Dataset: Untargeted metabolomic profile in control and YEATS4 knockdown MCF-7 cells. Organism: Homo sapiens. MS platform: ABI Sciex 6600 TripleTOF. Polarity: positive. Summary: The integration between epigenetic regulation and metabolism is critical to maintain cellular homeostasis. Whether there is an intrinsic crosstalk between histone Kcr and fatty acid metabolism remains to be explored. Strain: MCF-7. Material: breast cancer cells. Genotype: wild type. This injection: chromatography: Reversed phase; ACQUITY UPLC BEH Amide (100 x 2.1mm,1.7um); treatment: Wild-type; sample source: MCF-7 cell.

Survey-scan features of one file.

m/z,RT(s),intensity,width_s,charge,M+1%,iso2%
266.075,472,1.7e3,16,-,-,-
116.075,472,1.7e3,8,-,-,-
917.213,472,1.6e3,4,-,-,-
955.906,473,6.5e3,4,-,-,-
1091.897,473,5.7e3,2,-,-,-
136.064,473,4.8e3,6,-,-,-
1094.364,473,4.1e3,3,-,-,-
1092.039,473,3.2e3,2,-,-,-
567.199,473,2.9e3,4,-,-,-
243.081,473,1.4e3,5,-,-,-
537.120,473,1.4e4,5,2,38,-
628.373,473,1.0e4,2,2,62,-
601.357,473,9.7e3,8,1,40,-
993.038,473,9.0e3,4,1,50,-
941.948,473,7.3e3,4,-,-,-
936.014,473,3.9e3,3,-,-,-
562.332,473,3.3e3,3,-,-,-
936.513,473,2.2e3,4,-,-,-
759.124,473,2.1e3,4,-,-,-
629.180,473,1.9e3,13,-,-,-
1092.320,473,1.7e3,2,-,-,-
542.087,473,1.4e3,13,-,-,-
942.038,474,8.4e3,3,-,-,-
1073.239,474,7.1e3,5,1,51,33
394.100,474,5.0e3,5,1,29,-
691.096,474,2.9e3,11,-,-,-
545.973,474,2.2e3,5,-,-,-
624.341,474,1.9e3,4,-,-,-
391.301,474,1.4e3,20,-,-,-
1152.458,475,1.3e4,2,-,-,-
879.022,475,4.2e3,2,-,-,-
550.148,475,4.2e3,7,-,-,-
874.305,475,2.8e3,2,2,94,-
548.107,475,2.6e3,4,2,45,-
510.028,475,2.2e3,4,-,-,-
563.852,475,2.7e3,3,2,42,-
310.104,475,2.2e3,9,-,-,-
1120.199,475,1.9e3,4,-,-,-
715.070,475,1.8e3,2,-,-,-
627.977,475,1.4e3,13,-,-,-
235.098,476,8.1e3,3,-,-,-
529.999,476,6.9e3,14,-,-,-
332.575,476,3.8e3,5,-,-,-
958.468,476,3.0e3,2,2,85,-
207.066,476,2.8e3,7,-,-,-
1102.502,476,1.7e3,6,-,-,-
530.006,477,6.4e3,4,-,-,-
286.097,477,4.8e3,18,-,-,-
422.057,477,3.2e3,8,-,-,-
665.141,477,2.6e3,6,-,-,-
342.036,477,1.6e3,5,-,-,-
713.080,477,1.5e3,11,-,-,-
196.960,477,1.5e3,25,-,-,-
666.870,477,1.4e4,3,2,127,-
667.623,477,1.1e4,3,-,-,-
807.463,477,1.1e4,4,3,176,-
896.825,477,5.7e3,3,-,-,-
202.985,477,1.4e3,16,-,-,-
927.259,478,4.4e3,3,-,-,-
698.416,478,3.3e3,11,-,-,-
927.763,478,2.4e3,3,-,-,-
920.387,478,2.3e3,3,-,-,-
222.035,478,2.2e3,5,-,-,-
224.085,478,2.0e3,33,-,-,-
234.917,478,2.0e3,5,-,-,-
742.235,478,1.9e3,6,-,-,-
728.217,478,1.6e3,4,-,-,-
1097.181,478,1.4e3,8,-,-,-
264.062,478,9.5e3,5,-,-,-
136.935,478,4.8e3,3,-,-,-
250.999,478,3.7e3,7,-,-,-
180.093,478,3.0e3,3,-,-,-
530.997,478,2.3e3,6,-,-,-
158.956,478,2.2e3,23,-,-,-
797.836,478,2.0e3,4,-,-,-
531.993,478,1.7e3,7,-,-,-
335.075,478,1.7e3,14,-,-,-
289.060,478,1.7e3,8,-,-,-
325.056,478,1.5e3,8,-,-,-
470.162,478,1.4e3,13,-,-,-
925.484,479,5.9e3,4,-,-,-
780.097,479,5.4e3,2,-,-,-
931.841,479,5.4e3,2,-,-,-
925.279,479,4.5e3,3,-,-,-
444.050,479,4.3e3,14,-,-,-
771.067,479,3.9e3,4,3,109,-
924.872,479,3.9e3,3,-,-,-
925.075,479,3.8e3,3,-,-,-
873.807,479,3.0e3,3,-,-,-
771.233,479,2.9e3,2,-,-,-
978.401,479,2.6e3,5,-,-,-
661.059,479,2.4e3,2,-,-,-
888.162,479,2.3e3,6,-,-,-
660.912,479,2.0e3,3,-,-,-
992.408,479,1.4e3,6,-,-,-
1110.052,480,1.1e4,3,1,32,-
777.538,480,1.1e4,3,-,-,-
1110.624,480,1.0e4,3,-,-,-
780.426,480,3.1e3,3,-,-,-
506.977,480,2.7e3,12,-,-,-
974.045,480,2.6e3,3,-,-,-
864.495,480,2.6e3,3,-,-,-
873.553,480,2.3e3,3,1,43,-
1113.909,480,1.9e3,3,-,-,-
699.423,480,1.7e3,4,-,-,-
287.103,480,1.4e3,11,-,-,-
864.152,480,1.4e4,4,-,-,-
863.592,480,1.1e4,4,3,247,-
777.638,480,9.4e3,4,-,-,-
974.292,480,8.6e3,3,-,-,-
502.026,480,6.5e3,5,1,27,-
1110.761,480,6.3e3,4,-,-,-
1109.905,480,5.7e3,3,1,71,-
706.948,480,5.5e3,4,-,-,-
1113.042,480,4.6e3,4,1,56,-
974.167,480,4.6e3,4,2,145,-
1113.334,480,4.5e3,3,-,-,-
1113.201,480,4.3e3,3,-,-,-
866.375,480,3.9e3,2,-,-,-
146.986,480,3.5e3,20,-,-,-
1113.617,480,2.8e3,4,-,-,-
866.485,480,2.5e3,3,-,-,-
1053.639,480,1.6e3,4,-,-,-
976.542,480,1.5e3,4,-,-,-
484.995,481,1.1e4,11,1,12,-
264.058,481,8.9e3,14,-,-,-
1036.892,481,7.9e3,3,-,-,-
502.021,481,7.6e3,10,1,23,-
1018.040,481,4.3e3,3,2,93,-
701.750,481,3.3e3,3,-,-,-
717.732,481,2.8e3,3,-,-,-
1017.794,481,2.3e3,2,2,139,-
551.985,481,1.6e3,9,-,-,-
681.373,482,8.7e3,3,2,83,-
908.500,482,6.5e3,3,1,12,-
901.482,482,4.2e3,3,1,19,-
244.051,482,2.4e3,13,-,-,-
545.972,482,2.4e3,5,-,-,-
176.967,482,1.5e3,15,-,-,-
505.024,482,1.5e3,11,-,-,-
364.080,482,1.5e3,8,-,-,-
417.989,482,1.4e3,11,-,-,-
953.749,482,6.4e3,3,2,80,-
953.999,482,5.9e3,3,-,-,-
140.006,482,5.2e3,20,-,-,-
681.625,482,5.2e3,4,-,-,-
180.095,482,2.8e3,3,-,-,-
258.675,482,2.4e3,10,-,-,-
341.042,482,1.9e3,10,-,-,-
821.449,482,1.7e3,3,-,-,-
991.278,483,4.5e3,3,-,-,-
991.022,483,4.4e3,3,2,112,-
820.701,483,4.4e3,3,-,-,-
1037.549,483,3.2e3,4,-,-,-
892.329,483,2.7e3,3,1,46,-
222.037,483,2.5e3,9,-,-,-
826.448,483,2.3e3,3,-,-,-
790.763,483,1.5e3,2,-,-,-
1002.575,483,1.4e3,5,-,-,-
323.006,483,1.4e3,15,-,-,-
204.161,483,1.4e3,6,-,-,-
83.012,484,3.5e3,21,-,-,-
459.636,484,2.9e3,3,2,29,-
342.031,484,1.9e3,15,-,-,-
1002.559,484,1.8e3,6,-,-,-
516.337,484,1.5e3,9,-,-,-
251.134,484,1.3e3,11,-,-,-
264.062,484,9.0e3,5,-,-,-
531.160,484,3.4e3,14,-,-,-
665.151,484,2.5e3,10,-,-,-
441.056,484,1.8e3,7,-,-,-
486.000,484,1.7e3,5,-,-,-
870.342,484,1.6e3,4,-,-,-
1038.045,484,1.5e3,3,-,-,-
1006.772,484,1.5e3,2,-,-,-
1002.169,484,1.4e3,8,-,-,-
340.041,485,8.1e3,13,-,-,-
240.180,485,4.8e3,4,-,-,-
1103.439,485,3.9e3,2,1,51,-
835.472,485,2.7e3,3,-,-,-
1002.369,485,2.6e3,6,-,-,-
233.646,485,2.0e3,3,-,-,-
84.047,485,1.8e3,10,-,-,-
349.086,485,1.5e3,32,-,-,-
351.254,485,4.3e3,5,1,37,-
306.229,485,3.5e3,3,-,-,-
484.010,485,3.4e3,11,-,-,-
712.388,485,3.3e3,3,-,-,-
467.271,485,1.8e3,3,-,-,-
469.089,485,1.5e3,7,-,-,-
713.065,485,1.5e3,4,-,-,-
1057.095,486,5.7e3,4,2,99,-
369.264,486,4.2e3,5,1,23,-
474.071,486,2.3e3,9,-,-,-
304.111,486,1.8e3,2,-,-,-
717.645,487,1.4e4,3,2,99,-
574.518,487,9.6e3,3,-,-,-
574.718,487,8.1e3,3,-,-,-
574.319,487,7.9e3,3,-,-,-
935.325,487,5.8e3,6,-,-,-
1129.825,487,4.9e3,3,-,-,-
574.913,487,4.0e3,4,-,-,-
957.865,487,3.4e3,3,-,-,-
575.118,487,3.1e3,2,-,-,-
930.923,487,1.7e3,5,-,-,-
225.079,487,1.5e3,22,-,-,-
1054.226,487,7.3e3,3,-,-,-
956.525,487,6.3e3,3,3,187,-
878.699,487,1.6e3,6,-,-,-
118.924,487,1.6e3,14,-,-,-
937.488,487,1.6e3,3,-,-,-
524.018,487,1.4e3,22,-,-,-
795.473,487,1.4e3,9,-,-,-
1050.419,488,1.3e4,4,-,-,-
1050.551,488,1.2e4,2,-,-,-
1121.913,488,1.1e4,3,-,-,-
1120.581,488,9.8e3,3,-,-,-
1120.451,488,9.3e3,5,-,-,-
933.759,488,7.5e3,3,-,-,-
1054.423,488,4.6e3,5,-,-,-
992.393,488,3.3e3,3,-,-,-
1051.729,489,7.7e3,4,-,-,-
398.238,489,1.4e3,10,-,-,-
480.797,489,8.1e3,5,2,45,-
1057.825,489,4.3e3,3,1,23,-
1058.192,489,2.6e3,5,-,-,-
310.099,489,1.7e3,20,-,-,-
590.346,489,1.7e3,2,-,-,-
1057.708,490,3.6e3,5,-,-,-
1057.449,490,2.5e3,3,2,180,-
147.082,490,2.2e3,6,-,-,-
628.100,490,1.8e3,3,-,-,-
685.219,491,9.9e3,3,-,-,-
618.102,491,6.8e3,4,-,-,-
822.066,491,5.9e3,4,-,-,-
1057.570,491,4.6e3,3,-,-,-
685.722,491,2.7e3,3,-,-,-
286.100,491,2.5e3,4,-,-,-
1027.078,491,2.4e3,3,2,77,-
822.467,491,1.7e3,4,-,-,-
112.053,491,1.3e3,20,-,-,-
706.114,491,9.6e3,3,-,-,-
706.397,491,7.9e3,4,-,-,-
823.630,491,7.6e3,4,3,75,-
706.255,491,7.5e3,4,-,-,-
988.156,491,7.2e3,3,-,-,-
617.973,491,7.0e3,4,-,-,-
823.465,491,6.9e3,4,3,118,-
685.054,491,6.9e3,4,-,-,-
705.968,491,6.3e3,3,-,-,-
987.954,491,6.0e3,3,1,33,-
587.474,491,5.5e3,3,-,-,-
617.852,491,5.4e3,3,2,57,-
264.058,491,5.1e3,15,-,-,-
821.862,491,4.8e3,3,-,-,-
822.265,491,4.2e3,4,-,-,-
618.226,491,4.1e3,3,-,-,-
706.540,491,4.0e3,3,-,-,-
684.888,491,3.3e3,3,-,-,-
587.331,491,3.3e3,3,-,-,-
1027.329,491,3.0e3,5,-,-,-
857.452,491,2.7e3,3,1,41,-
617.726,491,1.9e3,3,-,-,-
1013.146,491,1.8e3,4,-,-,-
715.678,491,1.8e3,4,-,-,-
987.757,491,1.7e3,4,-,-,-
822.661,491,1.6e3,4,-,-,-
994.151,492,1.4e4,4,-,-,-
831.788,492,1.2e4,4,-,-,-
993.149,492,1.1e4,4,-,-,-
831.620,492,1.0e4,5,3,108,-
621.096,492,8.5e3,4,-,-,-
998.143,492,8.3e3,4,-,-,-
832.123,492,8.1e3,4,-,-,-
887.720,492,6.3e3,4,-,-,-
621.970,492,3.2e3,4,-,-,-
245.066,492,2.3e3,34,-,-,-
888.114,492,2.2e3,4,-,-,-
631.093,492,2.2e3,3,-,-,-
1001.143,492,2.2e3,5,1,39,-
823.297,492,2.2e3,4,1,71,-
841.121,492,1.9e3,3,3,95,-
844.453,492,1.8e3,4,3,149,-
624.214,492,1.7e3,4,-,-,-
715.817,492,1.7e3,4,-,-,-
829.295,492,1.7e3,4,-,-,-
721.248,492,1.6e3,4,-,-,-
192.039,492,1.4e3,65,-,-,-
742.414,492,1.4e3,4,-,-,-
621.849,492,8.3e3,4,-,-,-
997.943,492,8.2e3,4,1,9,-
883.322,492,7.9e3,4,-,-,-
883.521,492,7.2e3,4,-,-,-
736.101,492,5.2e3,5,-,-,-
887.517,492,5.1e3,3,-,-,-
883.720,492,5.1e3,3,-,-,-
997.745,492,4.6e3,7,1,42,-
1103.901,492,4.5e3,5,2,70,-
998.346,492,4.5e3,6,-,-,-
1103.650,492,3.7e3,5,2,115,-
712.251,492,3.6e3,4,-,-,-
834.452,492,3.3e3,4,-,-,-
882.920,492,2.8e3,4,-,-,-
1109.147,492,2.5e3,4,2,82,-
721.111,492,2.4e3,4,-,-,-
735.939,492,2.2e3,6,-,-,-
713.106,492,2.1e3,4,-,-,-
1001.343,492,2.1e3,4,1,44,-
739.932,492,2.0e3,4,-,-,-
740.100,492,2.0e3,4,-,-,-
1103.404,492,2.0e3,4,-,-,-
720.966,492,1.9e3,3,-,-,-
996.748,492,1.9e3,3,-,-,-
830.623,492,1.9e3,3,-,-,-
887.313,492,1.7e3,3,-,-,-
429.056,492,1.6e3,14,-,-,-
1001.743,492,1.6e3,4,-,-,-
631.231,492,1.6e3,4,-,-,-
840.956,492,1.5e3,3,3,132,-
854.450,492,1.5e3,4,-,-,-
705.831,492,1.5e3,6,-,-,-
821.659,492,1.4e3,6,-,-,-
883.121,493,6.7e3,4,-,-,-
1054.392,493,6.2e3,3,1,48,-
736.266,493,5.8e3,5,-,-,-
887.919,493,3.6e3,5,-,-,-
998.554,493,3.3e3,6,-,-,-
1032.409,493,3.0e3,3,-,-,-
883.923,493,2.9e3,4,-,-,-
830.794,493,2.6e3,4,-,-,-
834.279,493,2.5e3,6,3,119,-
663.716,493,2.5e3,4,-,-,-
715.390,493,2.4e3,3,-,-,-
1109.395,493,2.2e3,4,-,-,-
663.878,493,2.1e3,4,-,-,-
736.767,493,1.8e3,4,-,-,-
1013.356,493,1.7e3,3,-,-,-
796.257,493,1.5e3,9,-,-,-
189.141,494,4.5e3,8,-,-,-
286.097,494,2.3e3,14,-,-,-
183.518,494,2.1e3,6,-,-,-
888.309,494,2.0e3,5,-,-,-
626.212,494,1.6e3,6,-,-,-
796.459,494,1.6e3,4,-,-,-
892.116,494,1.5e3,4,-,-,-
796.051,494,1.4e3,3,-,-,-
284.043,494,3.2e3,34,-,-,-
330.084,494,2.8e3,27,-,-,-
997.550,494,2.1e3,3,-,-,-
661.088,494,1.5e3,4,-,-,-
306.090,494,1.4e3,6,-,-,-
84.083,495,1.4e4,23,1,7,-
176.128,495,9.5e3,74,-,-,-
358.199,495,8.2e3,15,1,19,-
988.572,495,2.5e3,3,-,-,-
884.120,495,1.6e3,4,-,-,-
403.216,496,1.5e3,10,-,-,-
250.103,497,4.3e3,47,-,-,-
279.697,497,2.0e3,10,-,-,-
656.880,497,1.6e3,5,-,-,-
1170.465,498,3.7e3,3,1,43,-
1175.422,498,2.3e3,3,1,48,-
570.828,498,2.3e3,3,-,-,-
570.577,498,1.7e3,4,2,70,-
129.106,498,1.7e3,12,-,-,-
128.074,500,3.6e3,58,-,-,-
1095.535,500,1.5e3,4,-,-,-
1095.344,500,1.4e3,4,-,-,-
1095.132,500,1.5e3,4,-,-,-
364.216,501,4.5e3,3,2,47,-
886.373,501,1.7e3,2,2,88,-
177.129,502,1.3e3,20,-,-,-
116.074,503,5.8e3,75,-,-,-
521.340,505,3.1e3,11,2,72,-
158.097,506,4.6e3,63,-,-,-
671.028,506,2.7e3,3,3,91,-
347.895,506,1.9e3,10,3,58,-
425.061,506,1.7e3,29,-,-,-
171.101,506,1.5e3,84,-,-,-
230.643,506,1.5e3,4,-,-,-
487.233,506,1.5e3,9,-,-,-
124.090,506,8.9e3,101,-,-,-
400.163,506,6.3e3,52,-,-,-
298.109,506,2.0e3,22,1,17,-
401.158,506,1.8e3,53,-,-,-
70.067,508,3.5e3,79,-,-,-
373.259,509,2.7e3,7,1,22,-
403.216,509,2.0e3,8,1,23,-
260.207,510,9.3e3,6,1,17,-
273.664,510,1.8e3,4,-,-,-
779.641,512,5.0e3,6,-,-,-
72.082,512,4.8e3,10,1,6,-
952.564,512,3.9e3,4,-,-,-
952.677,512,3.8e3,4,-,-,-
1071.634,512,3.3e3,4,-,-,-
661.464,512,2.5e3,4,-,-,-
1071.385,512,2.2e3,5,2,77,-
857.708,512,2.0e3,7,-,-,-
955.118,512,1.6e3,6,-,-,-
1072.010,512,1.5e3,4,-,-,-
